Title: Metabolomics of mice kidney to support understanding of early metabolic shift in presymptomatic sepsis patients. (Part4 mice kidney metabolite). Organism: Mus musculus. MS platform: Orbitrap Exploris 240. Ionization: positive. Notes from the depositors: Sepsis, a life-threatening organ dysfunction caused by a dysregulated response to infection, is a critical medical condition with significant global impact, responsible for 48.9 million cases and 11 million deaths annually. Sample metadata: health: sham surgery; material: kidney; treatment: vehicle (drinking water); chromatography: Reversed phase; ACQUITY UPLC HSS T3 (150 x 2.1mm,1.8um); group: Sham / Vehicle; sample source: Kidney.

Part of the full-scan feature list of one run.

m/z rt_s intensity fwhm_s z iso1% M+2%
704.606 397 4.4e5 3 2 126 -
920.465 397 3.9e5 3 - - -
310.174 397 2.5e5 5 - - -
225.160 397 2.4e5 3 - - -
619.815 397 2.2e5 3 - - -
751.376 397 2.2e5 3 - - -
850.159 397 2.0e5 3 - - -
255.132 398 1.1e6 3 - - -
561.049 398 6.3e5 3 - - -
518.801 398 6.3e5 3 - - -
485.801 398 5.4e5 3 - - -
524.794 398 5.3e5 3 - - -
561.300 398 5.2e5 3 - - -
690.853 398 4.8e5 3 - - -
759.075 398 4.8e5 3 - - -
758.964 398 4.5e5 3 - - -
794.920 398 3.9e5 3 2 98 -
514.981 398 3.6e5 3 3 119 -
747.729 398 3.6e5 3 1 39 -
187.096 398 3.5e5 3 - - -
690.351 398 3.1e5 3 - - -
585.306 398 2.3e5 5 2 78 -
568.346 398 2.2e5 5 - - -
623.842 398 1.5e6 4 - - -
641.082 398 1.3e6 3 - - -
623.592 398 1.2e6 4 2 91 -
746.134 398 8.3e5 3 3 113 -
553.659 398 8.3e5 3 3 116 -
634.611 398 7.4e5 3 3 97 -
829.759 398 7.3e5 3 3 129 -
560.354 398 6.8e5 2 - - -
373.245 398 6.5e5 3 - - -
559.853 398 5.9e5 3 - - -
624.343 398 5.2e5 5 - - -
560.103 398 5.0e5 3 2 56 -
845.188 398 5.0e5 3 - - -
671.445 398 4.5e5 3 - - -
676.552 398 4.2e5 3 - - -
623.073 398 4.1e5 3 - - -
499.275 398 4.0e5 3 - - -
676.352 398 3.8e5 3 - - -
831.786 398 3.6e5 3 - - -
392.750 398 3.6e5 3 - - -
157.133 398 3.3e5 3 - - -
499.476 398 2.7e5 3 - - -
499.074 398 2.3e5 3 - - -
860.766 398 2.3e5 3 3 153 -
169.086 398 2.3e5 5 - - -
871.412 398 2.2e5 3 - - -
171.102 398 2.0e5 8 - - -
399.128 399 1.6e6 3 - - -
668.875 399 1.4e6 3 2 70 -
346.180 399 1.1e6 3 - - -
860.400 399 7.3e5 3 - - -
553.274 399 7.2e5 3 3 88 -
708.361 399 6.7e5 3 - - -
829.408 399 5.7e5 3 2 70 -
845.438 399 4.6e5 3 - - -
650.831 399 4.4e5 3 - - -
708.110 399 4.3e5 3 2 109 -
676.388 399 3.9e5 3 - - -
944.480 399 3.8e5 3 - - -
752.920 399 3.7e5 3 2 83 -
334.223 399 3.3e5 2 - - -
873.945 399 3.0e5 3 - - -
675.648 399 2.8e5 3 - - -
943.812 399 2.8e5 3 - - -
844.938 399 2.7e5 3 - - -
831.121 399 2.3e5 5 - - -
680.371 399 1.8e5 3 - - -
328.223 400 9.5e5 3 - - -
622.958 400 9.4e5 3 3 95 -
754.918 400 8.1e5 3 2 88 -
853.977 400 5.8e5 2 - - -
675.387 400 5.7e5 3 3 163 -
281.099 400 5.2e5 3 - - -
318.202 400 3.6e5 4 - - -
267.180 400 3.6e5 7 - - -
663.683 400 2.4e5 3 - - -
612.312 400 1.6e6 3 3 91 -
906.974 400 1.4e6 3 2 87 -
338.205 400 7.6e5 3 - - -
203.139 400 7.5e5 3 - - -
404.227 400 6.1e5 3 - - -
531.790 400 6.0e5 3 - - -
375.203 400 5.1e5 4 - - -
225.121 400 5.0e5 3 - - -
413.276 400 1.5e5 3 - - -
813.931 401 1.5e6 3 2 81 -
534.310 401 1.4e6 3 2 52 -
689.609 401 5.9e5 3 - - -
591.303 401 5.2e5 3 - - -
689.357 401 5.1e5 3 - - -
918.469 401 4.0e5 3 - - -
689.108 401 4.0e5 3 - - -
223.154 401 2.3e5 13 - - -
724.967 401 1.7e5 5 - - -
146.117 402 1.7e6 3 - - -
609.657 402 1.5e6 3 3 91 -
267.134 402 1.4e6 3 - - -
